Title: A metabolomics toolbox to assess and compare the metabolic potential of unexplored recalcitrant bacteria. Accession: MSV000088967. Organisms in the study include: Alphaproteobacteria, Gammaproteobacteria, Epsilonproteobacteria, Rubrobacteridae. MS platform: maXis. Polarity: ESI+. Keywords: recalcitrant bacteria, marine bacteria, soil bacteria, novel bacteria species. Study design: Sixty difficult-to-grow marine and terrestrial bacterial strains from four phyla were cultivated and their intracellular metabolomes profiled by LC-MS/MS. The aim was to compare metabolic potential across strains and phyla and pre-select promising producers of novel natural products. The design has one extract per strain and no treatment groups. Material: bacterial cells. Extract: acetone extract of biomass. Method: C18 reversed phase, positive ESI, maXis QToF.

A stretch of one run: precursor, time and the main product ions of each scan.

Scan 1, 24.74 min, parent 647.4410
Low (0-15%): 309.2791, 644.9434. High (50-100%): 647.4413.

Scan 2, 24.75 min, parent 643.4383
Low (0-15%): 307.2626, 309.2786. High (50-100%): 643.4382.

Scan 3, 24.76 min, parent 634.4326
Low (0-15%): 226.9518. High (50-100%): 634.4335.

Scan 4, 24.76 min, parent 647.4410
Low (0-15%): 307.2628, 309.2781, 644.9410. High (50-100%): 647.4414.

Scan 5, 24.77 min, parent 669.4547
Low (0-15%): 307.2641. High (50-100%): 669.4548.

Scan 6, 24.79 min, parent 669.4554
Low (0-15%): 307.2633, 309.2798, 666.9609. High (50-100%): 669.4556.

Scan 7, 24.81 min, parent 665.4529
Low (0-15%): 307.2636, 309.2786, 310.2825, 663.4662. High (50-100%): 665.4526.

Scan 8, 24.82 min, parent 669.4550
Low (0-15%): 307.2629, 309.2785, 310.2845, 666.9547. High (50-100%): 669.4556.

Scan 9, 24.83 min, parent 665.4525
Low (0-15%): 307.2637, 309.2795, 663.4662. High (50-100%): 665.4525.

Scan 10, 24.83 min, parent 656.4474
Low (0-15%): 654.4635. High (50-100%): 656.4479.

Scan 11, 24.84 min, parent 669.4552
Low (0-15%): 307.2629, 309.2794, 666.9567. High (50-100%): 669.4550.

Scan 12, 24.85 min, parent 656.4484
Low (0-15%): 654.4509. High (50-100%): 656.4471.

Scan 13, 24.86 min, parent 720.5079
Low (0-15%): 669.4557, 669.9570. High (50-100%): 720.5071.

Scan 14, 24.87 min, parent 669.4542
Low (0-15%): 307.2643, 309.2793, 310.2824, 666.9573. High (50-100%): 669.4550.

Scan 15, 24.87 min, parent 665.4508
Low (0-15%): 307.2636, 309.2781, 310.2807, 663.4669. High (50-100%): 665.4521.

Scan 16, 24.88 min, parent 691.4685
Low (0-15%): 656.4450. High (50-100%): 691.4680.

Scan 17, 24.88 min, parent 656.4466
Low (0-15%): 654.4501. High (50-100%): 656.4466.

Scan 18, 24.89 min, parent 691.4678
Low (0-15%): 656.9467. High (50-100%): 691.4672.

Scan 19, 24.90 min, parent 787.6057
High (50-100%): 787.6047.

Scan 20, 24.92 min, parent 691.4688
Low (0-15%): 307.2628, 309.2799, 688.9715. High (50-100%): 691.4683.

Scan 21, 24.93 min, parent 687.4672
Low (0-15%): 81.0694, 307.2635, 310.2821, 685.4860. Mid (15-50%): 309.2775. High (50-100%): 687.4645.

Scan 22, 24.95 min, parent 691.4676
Low (0-15%): 307.2635, 309.2786, 310.2828. High (50-100%): 691.4688.

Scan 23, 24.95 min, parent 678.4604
Low (0-15%): 70.0652, 115.0872, 379.3328, 397.3420, 676.4651. High (50-100%): 678.4596.

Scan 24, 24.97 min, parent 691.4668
Low (0-15%): 307.2634, 309.2794, 310.2825, 688.9668. High (50-100%): 691.4680.

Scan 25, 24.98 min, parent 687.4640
Low (0-15%): 81.0696, 95.0857, 307.2643, 309.2784. High (50-100%): 687.4658.

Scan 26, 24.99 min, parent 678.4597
Low (0-15%): 70.0648, 115.0864, 379.3313, 397.3427, 676.4662. High (50-100%): 678.4596.

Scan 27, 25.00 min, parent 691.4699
Low (0-15%): 307.2636, 309.2795, 688.9689. High (50-100%): 691.4681.

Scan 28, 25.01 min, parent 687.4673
Low (0-15%): 81.0696, 255.2322, 307.2624, 308.2673, 309.2789, 685.4879. High (50-100%): 687.4658.

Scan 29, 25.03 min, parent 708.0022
Mid (15-50%): 708.5016. High (50-100%): 707.4985, 708.0005.

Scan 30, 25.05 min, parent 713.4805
Low (0-15%): 307.2651, 309.2792. High (50-100%): 713.4810.
